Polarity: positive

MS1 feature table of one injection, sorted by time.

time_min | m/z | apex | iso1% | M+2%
14.79 | 532.483 | 3.3e1 | - | -
14.79 | 576.545 | 3.1e1 | - | -
14.79 | 559.509 | 1.6e1 | - | -
14.80 | 606.609 | 2.9e1 | - | -
14.80 | 543.195 | 2.3e1 | - | -
14.80 | 614.548 | 2.3e1 | - | -
14.80 | 586.520 | 1.6e1 | - | -
14.81 | 510.493 | 4.6e1 | - | -
14.81 | 646.618 | 2.9e1 | - | -
14.81 | 965.522 | 2.8e1 | - | -
14.81 | 674.666 | 2.3e1 | - | -
14.81 | 644.604 | 2.0e1 | - | -
14.82 | 271.093 | 4.4e1 | - | -
14.82 | 1021.448 | 2.1e1 | - | -
14.82 | 672.629 | 1.8e1 | - | -
14.82 | 483.273 | 5.4e1 | - | -
14.82 | 506.468 | 4.6e1 | 51 | -
14.82 | 548.517 | 4.4e1 | - | -
14.82 | 566.559 | 4.1e1 | - | -
14.82 | 546.501 | 3.6e1 | - | -
14.82 | 564.547 | 3.5e1 | - | -
14.82 | 622.627 | 3.3e1 | - | -
14.82 | 466.439 | 3.0e1 | - | -
14.82 | 518.466 | 2.8e1 | - | -
14.82 | 579.568 | 2.0e1 | - | -
14.82 | 1009.522 | 1.9e1 | - | -
14.82 | 493.462 | 1.8e1 | - | -
14.83 | 560.518 | 4.2e1 | - | -
14.83 | 616.589 | 3.1e1 | - | -
14.83 | 602.547 | 2.8e1 | - | -
14.84 | 501.373 | 3.8e1 | - | -
14.84 | 498.499 | 2.7e1 | - | -
14.84 | 528.245 | 2.2e1 | - | -
14.85 | 536.519 | 4.4e1 | - | -
14.85 | 578.187 | 3.9e1 | - | -
14.85 | 524.523 | 3.9e1 | - | -
14.85 | 610.615 | 2.7e1 | - | -
14.85 | 284.906 | 2.0e1 | - | -
14.86 | 594.591 | 4.4e1 | - | -
14.86 | 550.523 | 4.4e1 | - | -
14.86 | 538.537 | 4.2e1 | - | -
14.86 | 588.541 | 3.4e1 | - | -
14.86 | 596.601 | 3.3e1 | - | -
14.86 | 636.631 | 2.8e1 | 57 | -
14.86 | 237.223 | 2.2e1 | - | -
14.86 | 565.544 | 2.0e1 | - | -
14.87 | 508.487 | 5.6e1 | - | -
14.87 | 492.456 | 3.7e1 | - | -
14.87 | 478.436 | 3.5e1 | - | -
14.87 | 648.629 | 3.1e1 | - | -
14.87 | 553.555 | 2.6e1 | - | -
14.87 | 165.990 | 2.2e1 | - | -
14.87 | 589.567 | 1.7e1 | - | -
14.87 | 527.237 | 6.8e1 | - | -
14.87 | 520.482 | 4.8e1 | - | -
14.87 | 265.249 | 3.4e1 | - | -
14.87 | 584.507 | 1.9e1 | - | -
14.87 | 304.258 | 1.7e1 | - | -
14.88 | 480.442 | 3.9e1 | - | -
14.88 | 619.586 | 2.0e1 | - | -
14.88 | 586.520 | 1.9e1 | - | -
14.89 | 536.512 | 5.1e1 | - | -
14.89 | 186.979 | 4.2e1 | - | -
14.89 | 540.545 | 3.9e1 | - | -
14.89 | 530.476 | 2.6e1 | - | -
14.90 | 618.599 | 3.6e1 | - | -
14.91 | 578.554 | 4.6e1 | - | -
14.91 | 608.605 | 4.1e1 | - | -
14.92 | 523.500 | 2.8e1 | - | -
14.92 | 525.523 | 2.1e1 | - | -
14.93 | 313.274 | 6.5e1 | - | -
14.93 | 457.353 | 3.9e1 | - | -
14.93 | 468.458 | 3.6e1 | - | -
14.93 | 535.511 | 2.9e1 | - | -
14.93 | 537.516 | 2.8e1 | - | -
14.93 | 483.461 | 1.8e1 | - | -
14.93 | 540.190 | 5.5e1 | - | -
14.93 | 606.596 | 5.1e1 | - | -
14.93 | 554.556 | 3.5e1 | - | -
14.93 | 466.447 | 3.2e1 | - | -
14.93 | 544.491 | 2.8e1 | - | -
14.93 | 641.116 | 2.2e1 | - | -
14.94 | 538.539 | 5.0e1 | - | -
14.94 | 145.957 | 4.5e1 | - | -
14.94 | 574.528 | 4.4e1 | - | -
14.94 | 591.565 | 3.0e1 | - | -
14.94 | 495.475 | 2.3e1 | - | -
14.94 | 690.685 | 1.9e1 | - | -
14.94 | 637.643 | 1.7e1 | - | -
14.94 | 542.462 | 1.7e1 | - | -
14.95 | 624.629 | 3.9e1 | 38 | -
14.95 | 457.346 | 3.8e1 | - | -
14.95 | 138.979 | 3.1e1 | - | -
14.95 | 537.181 | 3.0e1 | - | -
14.95 | 616.582 | 3.0e1 | - | -
14.95 | 481.453 | 1.8e1 | - | -
14.96 | 141.954 | 2.5e1 | - | -
14.96 | 605.585 | 2.3e1 | - | -
14.97 | 520.489 | 5.8e1 | - | -
14.97 | 608.599 | 5.7e1 | - | -
14.97 | 377.322 | 4.4e1 | - | -
14.97 | 483.273 | 3.8e1 | - | -
14.97 | 480.459 | 3.8e1 | - | -
14.97 | 312.260 | 3.0e1 | - | -
14.97 | 646.615 | 3.0e1 | - | -
14.97 | 664.658 | 2.9e1 | - | -
14.97 | 593.584 | 2.9e1 | - | -
14.97 | 575.529 | 2.2e1 | - | -
14.97 | 519.457 | 1.9e1 | - | -
14.98 | 354.336 | 7.4e1 | - | -
14.98 | 622.620 | 4.3e1 | - | -
14.98 | 336.329 | 3.7e1 | - | -
14.98 | 636.636 | 3.4e1 | - | -
14.98 | 1009.503 | 2.5e1 | - | -
14.98 | 685.121 | 2.5e1 | - | -
14.98 | 580.212 | 2.2e1 | - | -
14.98 | 674.662 | 2.2e1 | - | -
14.98 | 988.513 | 2.1e1 | - | -
14.98 | 490.437 | 1.9e1 | - | -
14.98 | 666.662 | 1.8e1 | - | -
14.99 | 223.987 | 6.7e1 | 24 | -
14.99 | 534.497 | 6.3e1 | - | -
14.99 | 540.539 | 4.7e1 | - | -
14.99 | 560.523 | 4.7e1 | - | -
14.99 | 604.569 | 4.5e1 | - | -
14.99 | 454.441 | 2.6e1 | - | -
14.99 | 290.612 | 2.4e1 | - | -
15.00 | 550.532 | 5.7e1 | - | -
15.00 | 590.550 | 4.7e1 | - | -
15.00 | 336.325 | 4.4e1 | - | -
15.00 | 554.568 | 4.3e1 | - | -
15.00 | 142.992 | 3.1e1 | - | -
15.00 | 528.237 | 2.4e1 | - | -
15.01 | 508.485 | 6.8e1 | - | -
15.01 | 522.497 | 6.6e1 | - | -
15.01 | 532.478 | 4.5e1 | - | -
15.01 | 620.615 | 4.4e1 | - | -
15.01 | 482.462 | 4.3e1 | - | -
15.01 | 634.625 | 3.7e1 | - | -
15.01 | 626.563 | 2.6e1 | - | -
15.02 | 550.527 | 5.6e1 | - | -
15.02 | 468.452 | 4.6e1 | - | -
15.02 | 578.188 | 4.5e1 | - | -
15.02 | 142.989 | 3.2e1 | - | -
15.02 | 567.562 | 3.1e1 | - | -
15.02 | 530.471 | 2.4e1 | - | -
15.02 | 617.582 | 1.7e1 | - | -
15.03 | 482.471 | 5.1e1 | - | -
15.03 | 989.535 | 3.5e1 | - | -
15.03 | 544.493 | 3.2e1 | - | -
15.03 | 561.520 | 3.2e1 | - | -
15.03 | 541.551 | 3.0e1 | - | -
15.03 | 674.650 | 2.3e1 | - | -
15.03 | 569.583 | 2.0e1 | - | -
15.03 | 101.965 | 1.7e1 | - | -
15.03 | 243.887 | 7.8e1 | - | -
15.03 | 520.481 | 6.1e1 | - | -
15.03 | 560.516 | 4.1e1 | - | -
15.03 | 456.455 | 2.8e1 | - | -
15.03 | 547.501 | 2.4e1 | - | -
15.03 | 647.442 | 2.0e1 | - | -
15.03 | 556.478 | 1.6e1 | - | -
15.04 | 506.475 | 5.8e1 | - | -
15.04 | 115.965 | 5.1e1 | - | -
15.04 | 604.579 | 5.0e1 | - | -
15.04 | 483.277 | 3.7e1 | - | -
15.04 | 521.491 | 3.1e1 | - | -
15.04 | 535.497 | 2.8e1 | - | -
15.04 | 558.489 | 2.5e1 | - | -
15.04 | 100.959 | 2.5e1 | - | -
15.05 | 186.978 | 6.0e1 | - | -
15.05 | 498.509 | 4.4e1 | - | -
15.05 | 600.546 | 3.1e1 | - | -
15.05 | 542.197 | 3.1e1 | - | -
15.05 | 676.670 | 2.7e1 | - | -
15.05 | 113.967 | 2.3e1 | - | -
15.05 | 533.487 | 2.1e1 | - | -
15.05 | 1010.509 | 1.8e1 | - | -
15.05 | 443.334 | 1.7e1 | - | -
15.06 | 987.520 | 5.2e1 | - | -
15.06 | 615.580 | 1.7e1 | - | -
15.07 | 576.549 | 5.1e1 | - | -
15.07 | 650.651 | 3.4e1 | - | -
15.07 | 572.517 | 3.3e1 | - | -
15.07 | 511.517 | 3.1e1 | - | -
15.07 | 485.288 | 2.4e1 | - | -
15.07 | 156.992 | 2.1e1 | - | -
15.07 | 542.571 | 2.1e1 | - | -
15.07 | 140.960 | 1.7e1 | - | -
15.08 | 282.276 | 7.7e1 | - | -
15.08 | 532.490 | 4.0e1 | - | -
15.08 | 607.173 | 2.5e1 | - | -
15.08 | 312.258 | 2.2e1 | - | -
15.08 | 241.891 | 1.9e1 | - | -
15.08 | 178.990 | 1.8e1 | - | -
15.09 | 608.609 | 4.8e1 | - | -
15.09 | 632.602 | 3.9e1 | - | -
15.09 | 284.914 | 3.2e1 | - | -
15.09 | 593.589 | 2.8e1 | - | -
15.09 | 651.665 | 2.4e1 | - | -
